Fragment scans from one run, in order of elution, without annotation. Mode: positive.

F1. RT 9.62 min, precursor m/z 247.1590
x 124.086; rel 999
x 125.091; rel 199
x 148.081; rel 141
x 159.057; rel 95
x 165.104; rel 46

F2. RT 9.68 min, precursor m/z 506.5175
x 97.064; rel 147
x 133.082; rel 158
x 209.125; rel 181
x 226.214; rel 164
x 253.258; rel 276
x 254.248; rel 937
x 257.281; rel 231
x 271.273; rel 316
x 281.299; rel 271
x 282.282; rel 999
x 451.866; rel 197
x 457.278; rel 293
x 458.284; rel 389
x 462.983; rel 169
x 483.990; rel 152
x 503.276; rel 903
x 504.285; rel 282
x 504.445; rel 271

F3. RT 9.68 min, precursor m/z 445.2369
x 87.044; rel 54
x 197.084; rel 56
x 203.090; rel 37
x 281.299; rel 79
x 309.189; rel 41
x 341.187; rel 35
x 363.007; rel 39
x 399.236; rel 62
x 402.992; rel 48
x 427.362; rel 83
x 441.845; rel 39
x 442.245; rel 50
x 443.293; rel 274
x 443.338; rel 506
x 445.240; rel 999

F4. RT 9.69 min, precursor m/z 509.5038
x 236.961; rel 109
x 253.263; rel 193
x 254.251; rel 539
x 255.250; rel 117
x 256.256; rel 158
x 268.827; rel 109
x 271.275; rel 282
x 281.291; rel 236
x 282.278; rel 648
x 283.177; rel 112
x 284.293; rel 102
x 299.199; rel 107
x 299.310; rel 203
x 310.309; rel 102
x 506.527; rel 999
x 507.306; rel 186
x 507.528; rel 923
x 509.499; rel 816

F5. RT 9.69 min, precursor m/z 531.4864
x 135.123; rel 160
x 179.088; rel 155
x 189.162; rel 115
x 190.902; rel 270
x 246.805; rel 140
x 248.234; rel 125
x 276.232; rel 150
x 284.946; rel 205
x 296.325; rel 120
x 312.267; rel 125
x 320.326; rel 160
x 352.814; rel 125
x 377.803; rel 140
x 482.821; rel 125
x 528.540; rel 145
x 529.329; rel 215
x 529.405; rel 599
x 531.491; rel 999

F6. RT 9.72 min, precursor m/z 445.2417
x 117.093; rel 94
x 225.037; rel 99
x 345.975; rel 57
x 399.242; rel 76
x 401.242; rel 73
x 402.035; rel 68
x 440.917; rel 42
x 442.321; rel 50
x 443.327; rel 269
x 445.243; rel 999

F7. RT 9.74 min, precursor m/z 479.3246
x 98.983; rel 225
x 117.874; rel 56
x 192.099; rel 76
x 199.147; rel 66
x 310.183; rel 42
x 311.142; rel 81
x 315.119; rel 51
x 382.331; rel 59
x 387.244; rel 54
x 435.217; rel 54
x 435.369; rel 56
x 437.380; rel 93
x 477.320; rel 42
x 479.322; rel 999

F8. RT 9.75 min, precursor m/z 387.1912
x 154.978; rel 208
x 210.085; rel 144
x 283.159; rel 208
x 341.164; rel 260
x 341.197; rel 560
x 385.256; rel 999
x 385.294; rel 873

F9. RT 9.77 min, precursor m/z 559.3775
x 115.073; rel 78
x 165.086; rel 76
x 185.106; rel 107
x 221.156; rel 83
x 242.103; rel 91
x 256.940; rel 78
x 311.298; rel 357
x 361.121; rel 99
x 427.269; rel 94
x 473.267; rel 97
x 539.523; rel 78
x 556.364; rel 183
x 556.405; rel 136
x 556.529; rel 370
x 557.354; rel 151
x 557.405; rel 201
x 557.526; rel 203
x 559.385; rel 999

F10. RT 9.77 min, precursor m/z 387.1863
x 115.098; rel 252
x 156.134; rel 252
x 216.920; rel 252
x 223.065; rel 231
x 284.155; rel 264
x 296.321; rel 329
x 307.128; rel 209
x 328.995; rel 285
x 341.196; rel 659
x 343.083; rel 329
x 384.912; rel 242
x 385.266; rel 999

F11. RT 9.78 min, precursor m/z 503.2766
x 87.042; rel 54
x 205.202; rel 45
x 255.172; rel 51
x 343.177; rel 36
x 357.183; rel 47
x 399.239; rel 36
x 400.245; rel 45
x 412.720; rel 56
x 447.278; rel 36
x 457.279; rel 119
x 500.442; rel 42
x 501.340; rel 63
x 501.371; rel 110
x 503.282; rel 999

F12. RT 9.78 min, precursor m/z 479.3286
x 89.960; rel 426
x 90.978; rel 558
x 98.983; rel 999
x 100.984; rel 323
x 164.079; rel 353
x 243.295; rel 411
x 285.019; rel 470
x 285.333; rel 338
x 290.993; rel 279
x 308.946; rel 382
x 311.135; rel 969
x 312.129; rel 338
x 344.015; rel 353
x 420.232; rel 309
x 434.891; rel 323
x 435.370; rel 338
x 437.351; rel 294
x 460.279; rel 309

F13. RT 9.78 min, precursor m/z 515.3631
x 83.084; rel 92
x 168.921; rel 60
x 181.952; rel 106
x 190.900; rel 108
x 211.142; rel 44
x 235.116; rel 37
x 322.995; rel 46
x 323.316; rel 39
x 327.222; rel 62
x 398.176; rel 67
x 427.275; rel 55
x 428.265; rel 39
x 467.350; rel 53
x 468.347; rel 39
x 492.187; rel 41
x 513.364; rel 37
x 515.356; rel 999

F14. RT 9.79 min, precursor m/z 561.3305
x 115.069; rel 55
x 124.084; rel 61
x 133.095; rel 52
x 137.130; rel 61
x 185.117; rel 68
x 282.283; rel 120
x 283.262; rel 109
x 325.131; rel 79
x 515.322; rel 57
x 516.326; rel 59
x 519.271; rel 55
x 525.851; rel 57
x 558.376; rel 100
x 558.423; rel 68
x 559.382; rel 999
x 559.459; rel 148
x 559.516; rel 92
x 561.327; rel 993

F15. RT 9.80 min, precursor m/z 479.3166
x 85.105; rel 642
x 98.988; rel 999
x 133.087; rel 321
x 154.055; rel 482
x 227.204; rel 695
x 241.217; rel 500
x 247.108; rel 285
x 253.059; rel 553
x 254.237; rel 464
x 267.173; rel 803
x 351.823; rel 393
x 381.318; rel 428
x 435.361; rel 393
x 459.208; rel 446
x 477.297; rel 339

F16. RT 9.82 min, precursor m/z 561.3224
x 118.091; rel 71
x 124.086; rel 81
x 125.067; rel 42
x 171.141; rel 41
x 282.277; rel 48
x 284.329; rel 67
x 306.272; rel 46
x 310.299; rel 125
x 311.309; rel 76
x 331.173; rel 46
x 484.665; rel 44
x 508.219; rel 92
x 515.327; rel 57
x 524.189; rel 41
x 558.539; rel 106
x 559.380; rel 854
x 559.520; rel 170
x 561.322; rel 999

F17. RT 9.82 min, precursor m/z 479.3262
x 98.991; rel 160
x 116.994; rel 80
x 123.118; rel 108
x 124.934; rel 87
x 133.972; rel 108
x 142.943; rel 101
x 210.140; rel 132
x 267.173; rel 94
x 283.270; rel 90
x 297.240; rel 76
x 306.317; rel 104
x 311.136; rel 132
x 336.289; rel 80
x 436.360; rel 104
x 476.276; rel 80
x 477.307; rel 87
x 477.431; rel 94
x 479.325; rel 999

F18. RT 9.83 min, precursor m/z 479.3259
x 98.985; rel 159
x 124.939; rel 86
x 133.083; rel 48
x 140.906; rel 62
x 283.170; rel 35
x 310.243; rel 48
x 311.139; rel 69
x 437.000; rel 45
x 463.389; rel 48
x 476.303; rel 104
x 476.426; rel 29
x 477.315; rel 45
x 479.325; rel 999

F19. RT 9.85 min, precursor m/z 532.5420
x 138.134; rel 37
x 178.158; rel 44
x 181.007; rel 50
x 226.948; rel 57
x 284.808; rel 37
x 287.828; rel 42
x 308.815; rel 40
x 309.806; rel 42
x 320.211; rel 63
x 322.355; rel 44
x 426.800; rel 44
x 507.818; rel 42
x 529.356; rel 68
x 529.511; rel 65
x 530.337; rel 60
x 530.368; rel 49
x 530.531; rel 76
x 532.547; rel 999

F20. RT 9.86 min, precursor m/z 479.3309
x 98.982; rel 999
x 124.933; rel 257
x 195.096; rel 270
x 278.189; rel 378
x 283.178; rel 297
x 283.776; rel 297
x 311.126; rel 702
x 312.142; rel 257
x 359.212; rel 405
x 442.202; rel 311
x 463.503; rel 216
x 476.245; rel 230

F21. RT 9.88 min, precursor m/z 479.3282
x 89.063; rel 101
x 98.984; rel 142
x 133.087; rel 81
x 147.117; rel 79
x 192.004; rel 50
x 267.163; rel 70
x 268.171; rel 67
x 311.134; rel 85
x 312.142; rel 50
x 346.243; rel 54
x 435.356; rel 124
x 464.979; rel 61
x 477.185; rel 52
x 477.291; rel 67
x 479.323; rel 999

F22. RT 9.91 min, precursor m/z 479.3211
x 81.070; rel 36
x 98.982; rel 79
x 145.138; rel 38
x 227.198; rel 63
x 258.103; rel 52
x 285.076; rel 48
x 311.139; rel 94
x 457.845; rel 69
x 458.999; rel 46
x 464.119; rel 75
x 479.322; rel 999

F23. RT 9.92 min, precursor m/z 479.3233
x 98.982; rel 166
x 116.997; rel 54
x 153.095; rel 37
x 266.888; rel 30
x 299.069; rel 30
x 311.138; rel 118
x 382.996; rel 27
x 412.933; rel 23
x 435.348; rel 67
x 459.299; rel 29
x 468.260; rel 27
x 471.483; rel 24
x 476.425; rel 30
x 479.326; rel 999

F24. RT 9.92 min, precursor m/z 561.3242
x 98.095; rel 78
x 123.093; rel 93
x 124.086; rel 78
x 226.954; rel 73
x 229.943; rel 78
x 268.176; rel 69
x 282.292; rel 118
x 322.322; rel 88
x 406.372; rel 86
x 441.319; rel 78
x 497.796; rel 71
x 514.354; rel 73
x 515.321; rel 242
x 558.594; rel 71
x 559.382; rel 999
x 559.515; rel 296
x 559.576; rel 91
x 561.328; rel 992

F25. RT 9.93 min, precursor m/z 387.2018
x 223.062; rel 51
x 249.000; rel 42
x 283.152; rel 63
x 327.271; rel 67
x 341.193; rel 99
x 344.204; rel 44
x 366.309; rel 65
x 383.298; rel 51
x 385.256; rel 360
x 387.197; rel 999

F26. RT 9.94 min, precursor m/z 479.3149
x 80.968; rel 250
x 98.983; rel 999
x 119.002; rel 352
x 124.936; rel 222
x 243.152; rel 268
x 302.954; rel 157
x 311.137; rel 241
x 314.989; rel 416
x 355.020; rel 157
x 383.066; rel 157
x 412.174; rel 342
x 447.225; rel 315
x 463.352; rel 185
x 474.399; rel 204
x 476.427; rel 222

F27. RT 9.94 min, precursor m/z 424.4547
x 90.977; rel 123
x 133.091; rel 96
x 135.114; rel 40
x 137.137; rel 54
x 177.113; rel 60
x 190.899; rel 56
x 196.124; rel 60
x 198.869; rel 42
x 200.202; rel 61
x 217.072; rel 42
x 229.211; rel 36
x 256.268; rel 33
x 405.326; rel 35
x 421.197; rel 50
x 422.432; rel 44
x 424.451; rel 999

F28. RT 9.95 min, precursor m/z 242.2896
x 85.101; rel 999
x 123.116; rel 177

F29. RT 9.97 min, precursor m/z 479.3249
x 124.938; rel 139
x 140.986; rel 55
x 173.999; rel 91
x 177.111; rel 60
x 190.129; rel 50
x 242.288; rel 67
x 267.171; rel 253
x 275.177; rel 48
x 277.147; rel 62
x 283.187; rel 65
x 311.141; rel 179
x 311.299; rel 53
x 320.299; rel 50
x 436.992; rel 55
x 476.322; rel 62
x 477.329; rel 50
x 477.392; rel 65
x 479.322; rel 999

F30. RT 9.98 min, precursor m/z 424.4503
x 200.129; rel 78
x 223.121; rel 66
x 227.210; rel 49
x 240.949; rel 52
x 258.024; rel 72
x 377.330; rel 60
x 379.315; rel 58
x 383.003; rel 46
x 422.024; rel 55
x 424.454; rel 999

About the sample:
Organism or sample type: Homo sapiens
Mass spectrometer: maXis
Study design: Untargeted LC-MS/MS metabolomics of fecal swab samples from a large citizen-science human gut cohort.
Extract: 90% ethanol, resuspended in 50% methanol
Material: feces
Project: AmericanGut3K dataset
Tags: Fecal
Accession: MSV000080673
